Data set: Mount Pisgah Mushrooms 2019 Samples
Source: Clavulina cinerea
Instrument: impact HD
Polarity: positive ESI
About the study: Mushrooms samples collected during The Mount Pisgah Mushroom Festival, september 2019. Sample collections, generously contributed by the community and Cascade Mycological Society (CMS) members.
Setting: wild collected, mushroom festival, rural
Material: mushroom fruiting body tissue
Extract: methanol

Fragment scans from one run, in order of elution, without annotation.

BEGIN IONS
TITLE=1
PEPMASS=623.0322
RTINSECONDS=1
269.9243 4
287.9359 5
289.9327 6
290.9164 4
291.9277 4
329.9480 5
331.9439 12
351.9508 9
353.9466 6
373.9566 5
391.9658 4
393.9640 25
395.9586 4
413.9700 15
415.9658 12
455.9829 20
457.9803 6
475.9894 23
477.9841 36
478.9885 4
540.0038 100
541.0034 10
558.0150 33
623.0317 98
END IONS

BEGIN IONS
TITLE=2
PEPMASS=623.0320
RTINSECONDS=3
289.9328 5
331.9445 7
351.9509 6
353.9470 5
393.9635 14
413.9713 10
415.9672 9
455.9829 15
457.9826 5
475.9908 16
477.9855 30
540.0031 81
541.0073 8
558.0139 26
623.0319 100
END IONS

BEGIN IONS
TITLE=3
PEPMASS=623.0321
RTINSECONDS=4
331.9449 8
351.9528 6
373.9574 3
393.9643 17
395.9622 4
413.9706 10
415.9670 8
455.9828 14
457.9801 5
475.9901 15
477.9858 31
478.9883 4
540.0040 76
541.0069 7
558.0153 22
623.0314 100
END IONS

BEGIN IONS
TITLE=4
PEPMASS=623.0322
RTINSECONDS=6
289.9303 4
331.9435 10
351.9507 7
393.9631 16
395.9596 4
413.9706 10
415.9671 11
455.9834 15
457.9788 5
475.9887 19
477.9864 32
478.9838 4
540.0035 88
541.0070 8
558.0143 28
623.0321 100
END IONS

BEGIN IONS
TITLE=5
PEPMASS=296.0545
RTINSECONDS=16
86.0680 29
104.0809 100
105.0834 6
212.8351 4
236.9776 19
296.0528 10
END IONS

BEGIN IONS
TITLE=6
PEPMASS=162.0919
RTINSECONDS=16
60.0493 3
84.9995 49
86.0039 3
102.0646 86
103.0125 69
103.0695 5
104.0145 5
162.0918 100
END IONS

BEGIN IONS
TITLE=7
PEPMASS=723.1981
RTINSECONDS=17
381.0719 100
382.0756 15
383.0725 10
END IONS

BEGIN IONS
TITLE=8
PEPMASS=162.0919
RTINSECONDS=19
60.0499 6
84.0169 5
85.0003 53
98.0329 3
102.0648 88
103.0124 70
103.0684 5
104.0166 4
162.0916 100
END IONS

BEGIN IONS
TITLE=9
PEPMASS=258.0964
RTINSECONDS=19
86.0683 23
98.9570 16
104.0807 72
124.0149 18
124.9758 100
166.0429 16
184.0546 67
185.0572 3
258.0974 5
END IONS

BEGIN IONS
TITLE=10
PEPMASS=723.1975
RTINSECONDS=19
362.0885 5
381.0721 100
382.0747 16
383.0724 11
END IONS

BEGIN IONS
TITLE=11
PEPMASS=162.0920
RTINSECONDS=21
60.0494 4
69.0138 5
70.0349 10
71.0307 4
84.0151 13
85.0001 55
86.0040 4
87.0151 4
88.0606 4
98.0307 7
100.0488 4
102.0644 100
103.0125 62
104.0145 3
116.0457 3
128.0459 3
134.0396 3
145.0656 5
162.0917 97
END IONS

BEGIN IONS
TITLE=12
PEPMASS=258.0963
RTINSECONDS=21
84.0165 13
84.0520 9
86.0682 25
98.9561 10
104.0807 64
105.0850 4
124.0149 20
124.9758 100
130.0261 34
166.0431 14
184.0542 62
195.0959 5
213.1053 5
258.0969 5
END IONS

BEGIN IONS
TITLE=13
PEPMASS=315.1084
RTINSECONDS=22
84.0159 35
97.0012 6
108.0180 6
109.0026 19
116.0463 3
122.0365 7
124.0517 24
126.0309 100
127.0338 7
130.0265 31
132.0216 4
136.0386 26
140.0475 4
142.0280 5
142.0640 17
150.0336 27
151.0174 9
157.0301 8
168.0449 37
169.0305 22
180.0821 11
186.0573 46
187.0595 4
190.0675 4
192.0470 8
206.0638 20
208.0809 5
224.0766 6
234.0609 17
251.0882 4
252.0723 23
269.0991 5
280.0701 4
298.0802 46
299.0833 4
315.1082 6
END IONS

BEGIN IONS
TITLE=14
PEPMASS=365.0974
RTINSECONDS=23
85.0001 1
102.0269 1
129.0780 2
136.0546 1
137.0262 1
203.0353 40
205.0445 1
249.0227 1
365.0970 100
END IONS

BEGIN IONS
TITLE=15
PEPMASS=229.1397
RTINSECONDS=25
70.0328 12
84.0150 4
84.0526 3
96.0534 5
114.0301 13
114.0663 7
124.0511 5
142.0639 100
143.0701 3
170.0615 3
185.0182 4
195.9887 3
229.1392 86
END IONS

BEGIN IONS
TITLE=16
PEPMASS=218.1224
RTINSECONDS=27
84.0138 6
84.0523 9
84.9995 100
86.0050 5
99.0175 20
108.9977 5
112.9697 5
114.9411 5
129.0786 6
144.0800 12
144.9608 7
162.9736 5
171.0121 6
218.1218 12
END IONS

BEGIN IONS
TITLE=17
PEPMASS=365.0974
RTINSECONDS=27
84.9989 3
86.0672 10
102.0272 3
110.0442 3
118.0635 3
128.0858 3
140.0870 3
144.0471 3
146.9776 3
159.0941 3
164.0863 10
168.0440 5
168.0760 3
170.0241 3
183.0936 3
187.1015 3
190.9704 3
196.1137 6
202.9704 3
203.0346 31
203.1215 4
204.0394 4
212.1112 13
216.0728 4
230.1233 37
231.0834 3
236.1350 3
248.1368 3
281.1383 16
282.1404 3
311.1492 6
329.1604 10
337.1990 5
365.0970 100
END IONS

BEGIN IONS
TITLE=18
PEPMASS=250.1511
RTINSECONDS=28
97.0021 3
100.0857 7
103.0287 3
120.0573 6
127.0149 4
130.0991 3
144.0439 5
158.0608 4
170.0982 8
172.1139 9
176.0725 18
196.1164 3
214.1270 22
232.1391 100
233.1412 9
END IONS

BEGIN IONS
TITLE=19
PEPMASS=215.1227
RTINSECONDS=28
70.0337 46
72.0505 27
84.0133 8
84.0506 10
85.0004 6
100.0478 5
101.9450 6
116.0461 100
182.0771 6
192.9825 6
209.0297 6
END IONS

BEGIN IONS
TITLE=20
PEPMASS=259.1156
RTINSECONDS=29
73.9935 25
84.0158 100
84.0535 17
85.0002 16
86.0668 15
93.0435 4
101.0339 4
102.0284 4
104.0813 7
120.0583 7
122.0712 4
124.0512 6
124.9738 14
125.0014 4
126.0686 12
128.0463 4
130.0260 57
130.0632 22
140.0114 10
150.0712 4
152.0862 12
168.0815 10
170.0603 5
171.0453 9
184.0536 6
187.0893 4
188.9892 8
193.0792 4
195.0932 11
196.0782 47
197.0824 5
198.0926 7
241.1026 9
242.0883 8
243.0455 4
243.0849 4
END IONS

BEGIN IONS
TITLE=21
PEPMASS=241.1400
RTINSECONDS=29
84.0522 2
94.0373 2
98.0706 4
100.0847 3
126.0339 3
126.0705 2
128.0837 8
129.0791 4
134.0352 2
144.0778 2
167.9755 4
168.0838 4
182.1115 4
196.0802 14
213.1466 4
241.1400 100
END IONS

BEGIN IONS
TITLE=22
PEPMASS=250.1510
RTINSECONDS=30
97.0010 4
98.0327 3
100.0851 5
116.0453 4
127.0173 4
130.0994 6
142.0995 4
144.0422 4
158.0597 7
170.0975 12
172.1149 7
176.0733 29
177.0747 3
214.1278 27
232.1387 100
233.1415 9
END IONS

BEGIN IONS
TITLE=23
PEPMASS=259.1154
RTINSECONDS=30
70.0353 6
73.9929 24
84.0157 100
84.0506 6
85.0200 5
86.0664 8
95.0230 4
104.0793 10
114.0654 6
115.0601 4
123.0226 4
123.0683 5
124.0521 12
124.9755 9
126.0686 9
130.0254 37
130.0630 12
140.0105 5
150.0697 10
152.0858 9
153.0434 4
170.0605 6
171.0418 6
184.0513 4
195.0972 7
196.0799 36
197.0841 4
241.1018 5
242.0879 9
END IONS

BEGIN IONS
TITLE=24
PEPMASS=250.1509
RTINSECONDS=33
84.0155 3
97.0012 4
98.0321 4
100.0846 4
130.0986 4
142.0993 4
143.0355 6
144.0402 6
158.0589 10
170.0985 5
172.1130 4
176.0722 28
214.1274 42
215.1316 3
232.1388 100
233.1412 10
END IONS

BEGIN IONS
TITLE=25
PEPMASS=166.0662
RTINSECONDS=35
77.0088 8
79.0248 7
91.0266 10
93.0419 9
95.0218 5
103.0278 84
104.0311 6
105.0179 7
120.0564 100
121.0593 8
END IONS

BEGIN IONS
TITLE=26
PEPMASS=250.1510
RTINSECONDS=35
69.0037 3
86.0327 4
98.0333 3
122.0348 3
140.0473 4
142.1006 3
143.0349 8
144.0425 4
158.0605 10
166.1005 5
170.0983 3
172.1132 3
176.0725 35
184.1171 5
196.1140 3
202.1254 4
214.1276 41
215.1298 4
232.1395 100
233.1422 12
END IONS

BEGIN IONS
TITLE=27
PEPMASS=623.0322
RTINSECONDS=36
125.9681 4
289.9316 5
331.9433 11
351.9509 8
353.9464 4
393.9650 19
395.9601 4
413.9699 12
415.9653 14
455.9833 15
457.9793 5
475.9890 19
477.9850 34
540.0038 89
541.0062 8
558.0149 28
623.0319 100
END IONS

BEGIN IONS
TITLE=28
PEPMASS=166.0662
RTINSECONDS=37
79.0262 4
84.9305 14
91.0258 10
93.0387 7
95.0215 7
103.0277 64
104.0323 6
105.0190 6
119.0503 4
120.0565 100
121.0597 5
124.0610 3
END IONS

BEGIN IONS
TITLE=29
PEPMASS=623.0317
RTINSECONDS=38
125.9676 5
289.9313 7
331.9447 9
351.9529 7
393.9643 18
395.9597 4
413.9703 13
415.9670 14
455.9836 14
457.9785 5
475.9897 20
477.9858 34
540.0041 88
541.0073 8
558.0150 27
623.0315 100
END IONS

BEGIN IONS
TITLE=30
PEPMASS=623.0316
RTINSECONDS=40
125.9675 4
269.9249 4
287.9366 4
289.9318 5
331.9459 10
333.9403 4
351.9505 7
393.9635 19
413.9722 14
415.9664 14
455.9827 15
457.9783 6
475.9894 23
477.9847 30
540.0044 89
541.0082 10
558.0154 31
623.0309 100
END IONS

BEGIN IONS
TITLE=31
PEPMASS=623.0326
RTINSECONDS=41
269.9247 4
289.9314 5
331.9440 12
351.9517 6
353.9479 4
373.9563 4
393.9642 21
395.9573 4
413.9706 11
415.9677 11
455.9822 16
457.9798 6
475.9904 21
477.9861 34
478.9877 5
540.0044 89
541.0058 11
558.0147 31
623.0311 100
END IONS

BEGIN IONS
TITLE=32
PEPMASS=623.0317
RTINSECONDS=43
269.9248 4
289.9303 6
291.9281 4
331.9440 9
351.9502 7
393.9641 17
413.9698 12
415.9666 10
455.9832 18
457.9770 5
475.9893 20
477.9861 30
478.9831 4
540.0038 82
541.0088 9
558.0153 27
559.0180 5
623.0318 100
END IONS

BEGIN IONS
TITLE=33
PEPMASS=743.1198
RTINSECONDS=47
105.0433 12
122.0718 12
622.0287 100
623.0320 13
END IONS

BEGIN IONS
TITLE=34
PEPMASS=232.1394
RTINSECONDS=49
69.0404 5
84.9995 100
86.0703 13
144.0786 10
160.9894 5
188.9883 5
END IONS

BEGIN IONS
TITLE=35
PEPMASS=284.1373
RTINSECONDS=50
84.0491 5
105.0436 100
106.0475 11
116.0460 6
129.0788 7
134.0755 16
186.0791 4
198.9510 4
223.0553 4
248.1177 11
266.1248 40
267.1310 8
END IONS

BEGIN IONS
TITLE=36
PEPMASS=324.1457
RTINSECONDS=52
91.0262 3
97.0037 3
119.0242 5
136.0531 100
137.0546 8
160.0562 12
178.0670 56
179.0630 4
195.0971 5
219.0953 8
243.0974 15
245.0981 4
261.1097 17
262.1128 5
289.1028 5
307.1178 10
END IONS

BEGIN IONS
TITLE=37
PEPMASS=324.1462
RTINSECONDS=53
82.0360 5
85.0007 7
136.0527 100
137.0572 8
160.0543 12
178.0672 45
179.0726 9
219.0925 7
243.1020 11
261.1107 13
262.1263 5
324.1461 5
END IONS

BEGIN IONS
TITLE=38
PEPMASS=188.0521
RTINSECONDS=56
91.0262 23
115.0294 34
116.0335 7
117.0341 20
118.0398 100
119.0427 6
142.0420 31
143.0506 71
144.0577 24
145.0585 3
146.0383 37
155.0398 6
170.0397 10
END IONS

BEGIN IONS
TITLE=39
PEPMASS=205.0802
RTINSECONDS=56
91.0273 6
115.0289 14
117.0346 9
118.0403 95
119.0425 5
130.0412 15
132.0574 24
142.0427 19
143.0502 39
144.0583 42
145.0621 3
146.0380 100
147.0412 7
155.0393 4
159.0714 15
170.0400 22
188.0517 18
END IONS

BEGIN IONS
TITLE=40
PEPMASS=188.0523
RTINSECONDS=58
91.0263 23
115.0292 33
116.0352 6
117.0336 20
118.0408 100
119.0436 5
128.0285 4
142.0429 24
143.0506 74
144.0582 25
146.0382 34
147.0391 3
155.0399 8
170.0409 10
END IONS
